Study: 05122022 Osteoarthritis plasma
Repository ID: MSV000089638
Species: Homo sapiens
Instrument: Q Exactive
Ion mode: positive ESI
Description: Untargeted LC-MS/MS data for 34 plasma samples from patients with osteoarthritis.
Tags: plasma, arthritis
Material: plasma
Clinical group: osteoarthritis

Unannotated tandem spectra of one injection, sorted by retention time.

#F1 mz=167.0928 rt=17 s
Ion at 56.965, int. 305
Ion at 84.960, int. 999
Ion at 87.026, int. 86
Ion at 98.920, int. 49
Ion at 102.970, int. 135
Ion at 105.037, int. 444
Ion at 130.033, int. 65
Ion at 136.123, int. 53
Ion at 139.039, int. 66
Ion at 140.043, int. 70
Ion at 142.106, int. 54

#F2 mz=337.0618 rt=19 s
Ion at 62.982, int. 29
Ion at 72.081, int. 17
Ion at 103.984, int. 17
Ion at 132.003, int. 180
Ion at 134.019, int. 13
Ion at 138.053, int. 74
Ion at 146.019, int. 60
Ion at 160.035, int. 27
Ion at 164.030, int. 26
Ion at 174.014, int. 11
Ion at 175.045, int. 84
Ion at 178.009, int. 52
Ion at 182.043, int. 10
Ion at 189.061, int. 14
Ion at 203.040, int. 9
Ion at 203.077, int. 146
Ion at 204.024, int. 291
Ion at 217.056, int. 71
Ion at 221.053, int. 16
Ion at 221.088, int. 59
Ion at 233.051, int. 63
Ion at 235.067, int. 19
Ion at 247.067, int. 71
Ion at 261.046, int. 37
Ion at 265.065, int. 16
Ion at 279.056, int. 159
Ion at 293.071, int. 10
Ion at 337.062, int. 999

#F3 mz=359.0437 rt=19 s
Ion at 62.982, int. 86
Ion at 132.003, int. 99
Ion at 134.019, int. 45
Ion at 138.053, int. 48
Ion at 146.019, int. 48
Ion at 160.035, int. 34
Ion at 175.045, int. 19
Ion at 189.060, int. 29
Ion at 199.991, int. 187
Ion at 204.024, int. 136
Ion at 226.006, int. 38
Ion at 243.033, int. 19
Ion at 255.033, int. 82
Ion at 257.048, int. 97
Ion at 269.049, int. 614
Ion at 271.064, int. 21
Ion at 287.059, int. 176
Ion at 301.038, int. 123
Ion at 315.053, int. 50
Ion at 359.044, int. 999

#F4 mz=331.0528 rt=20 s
Ion at 56.965, int. 241
Ion at 124.007, int. 33
Ion at 125.107, int. 80
Ion at 130.018, int. 32
Ion at 142.018, int. 51
Ion at 144.033, int. 52
Ion at 155.049, int. 34
Ion at 156.033, int. 36
Ion at 164.023, int. 83
Ion at 172.028, int. 37
Ion at 181.065, int. 128
Ion at 183.044, int. 48
Ion at 197.060, int. 36
Ion at 199.075, int. 165
Ion at 200.023, int. 43
Ion at 201.055, int. 61
Ion at 207.044, int. 46
Ion at 213.055, int. 38
Ion at 217.086, int. 41
Ion at 225.055, int. 579
Ion at 231.065, int. 37
Ion at 243.065, int. 371
Ion at 251.034, int. 70
Ion at 261.075, int. 57
Ion at 269.045, int. 293
Ion at 287.055, int. 699
Ion at 305.066, int. 131
Ion at 331.052, int. 999

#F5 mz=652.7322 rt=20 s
Ion at 59.040, int. 57
Ion at 71.898, int. 72
Ion at 269.051, int. 79
Ion at 272.095, int. 73
Ion at 307.101, int. 76
Ion at 315.080, int. 999
Ion at 316.084, int. 577
Ion at 317.083, int. 147
Ion at 359.044, int. 279
Ion at 360.046, int. 237
Ion at 408.763, int. 85
Ion at 559.234, int. 78
Ion at 620.438, int. 83
Ion at 647.142, int. 76

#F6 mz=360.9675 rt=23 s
Ion at 148.039, int. 96
Ion at 192.053, int. 137
Ion at 233.056, int. 999
Ion at 360.969, int. 248

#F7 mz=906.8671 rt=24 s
Ion at 81.537, int. 37
Ion at 84.840, int. 40
Ion at 87.607, int. 45
Ion at 100.320, int. 46
Ion at 132.066, int. 283
Ion at 144.396, int. 48
Ion at 160.061, int. 999
Ion at 293.098, int. 595

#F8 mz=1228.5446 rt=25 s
Ion at 192.053, int. 103
Ion at 233.056, int. 845
Ion at 313.336, int. 35
Ion at 360.968, int. 999
Ion at 361.973, int. 30

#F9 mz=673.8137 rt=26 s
Ion at 146.193, int. 40
Ion at 148.040, int. 46
Ion at 192.053, int. 130
Ion at 223.917, int. 40
Ion at 233.056, int. 999
Ion at 360.968, int. 890
Ion at 373.112, int. 38
Ion at 406.459, int. 41
Ion at 652.865, int. 44

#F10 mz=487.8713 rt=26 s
Ion at 148.039, int. 155
Ion at 189.066, int. 43
Ion at 192.053, int. 41
Ion at 233.056, int. 999
Ion at 235.072, int. 85
Ion at 360.968, int. 188

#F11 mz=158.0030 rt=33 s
Ion at 78.997, int. 206
Ion at 97.008, int. 460
Ion at 106.992, int. 999
Ion at 112.112, int. 46
Ion at 125.003, int. 864

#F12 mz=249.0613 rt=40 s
Ion at 53.925, int. 53
Ion at 82.108, int. 58
Ion at 135.102, int. 61
Ion at 249.062, int. 999

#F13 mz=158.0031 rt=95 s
Ion at 78.997, int. 210
Ion at 97.008, int. 445
Ion at 106.992, int. 999
Ion at 125.003, int. 904

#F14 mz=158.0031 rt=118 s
Ion at 78.997, int. 208
Ion at 97.008, int. 399
Ion at 106.992, int. 999
Ion at 125.003, int. 901
Ion at 130.008, int. 36

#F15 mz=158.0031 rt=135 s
Ion at 78.997, int. 207
Ion at 97.008, int. 470
Ion at 106.992, int. 999
Ion at 125.003, int. 955
Ion at 130.008, int. 32

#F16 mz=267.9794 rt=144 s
Ion at 77.011, int. 39
Ion at 77.988, int. 44
Ion at 90.903, int. 53
Ion at 117.057, int. 350
Ion at 129.078, int. 46
Ion at 135.827, int. 41
Ion at 143.073, int. 293
Ion at 153.199, int. 51
Ion at 225.204, int. 51
Ion at 225.969, int. 999
Ion at 267.979, int. 340

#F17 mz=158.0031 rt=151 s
Ion at 78.997, int. 219
Ion at 97.008, int. 492
Ion at 106.992, int. 991
Ion at 125.003, int. 999
Ion at 130.008, int. 43

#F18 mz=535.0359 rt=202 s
Ion at 95.071, int. 54
Ion at 97.104, int. 64
Ion at 99.011, int. 58
Ion at 107.034, int. 54
Ion at 142.069, int. 76
Ion at 144.084, int. 186
Ion at 181.794, int. 59
Ion at 188.074, int. 999
Ion at 259.970, int. 93
Ion at 293.956, int. 136
Ion at 301.980, int. 230
Ion at 302.988, int. 656
Ion at 348.976, int. 318
Ion at 458.141, int. 67

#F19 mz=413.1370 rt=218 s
Ion at 55.080, int. 52
Ion at 142.939, int. 999
Ion at 174.196, int. 62
Ion at 209.078, int. 65
Ion at 210.888, int. 57
Ion at 313.322, int. 76
Ion at 313.353, int. 106

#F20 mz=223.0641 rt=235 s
Ion at 51.900, int. 148
Ion at 84.960, int. 165
Ion at 95.086, int. 228
Ion at 107.085, int. 213
Ion at 109.065, int. 180
Ion at 160.109, int. 167
Ion at 176.982, int. 189
Ion at 199.997, int. 176
Ion at 223.064, int. 999

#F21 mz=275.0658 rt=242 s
Ion at 83.058, int. 44
Ion at 208.055, int. 48
Ion at 275.066, int. 999

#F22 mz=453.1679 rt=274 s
Ion at 63.013, int. 56
Ion at 80.990, int. 64
Ion at 113.122, int. 54
Ion at 242.812, int. 61
Ion at 313.391, int. 175
Ion at 453.167, int. 999

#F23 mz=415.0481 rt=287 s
Ion at 105.034, int. 328
Ion at 119.086, int. 688
Ion at 133.102, int. 42
Ion at 149.060, int. 999
Ion at 150.984, int. 80
Ion at 212.985, int. 70
Ion at 220.989, int. 76
Ion at 239.000, int. 69
Ion at 265.017, int. 111
Ion at 283.026, int. 106
Ion at 415.047, int. 73

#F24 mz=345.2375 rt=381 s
Ion at 62.982, int. 519
Ion at 77.079, int. 29
Ion at 88.007, int. 29
Ion at 104.992, int. 61
Ion at 105.000, int. 31
Ion at 112.100, int. 82
Ion at 116.899, int. 33
Ion at 123.042, int. 135
Ion at 137.057, int. 103
Ion at 197.078, int. 49
Ion at 312.737, int. 34
Ion at 345.238, int. 999
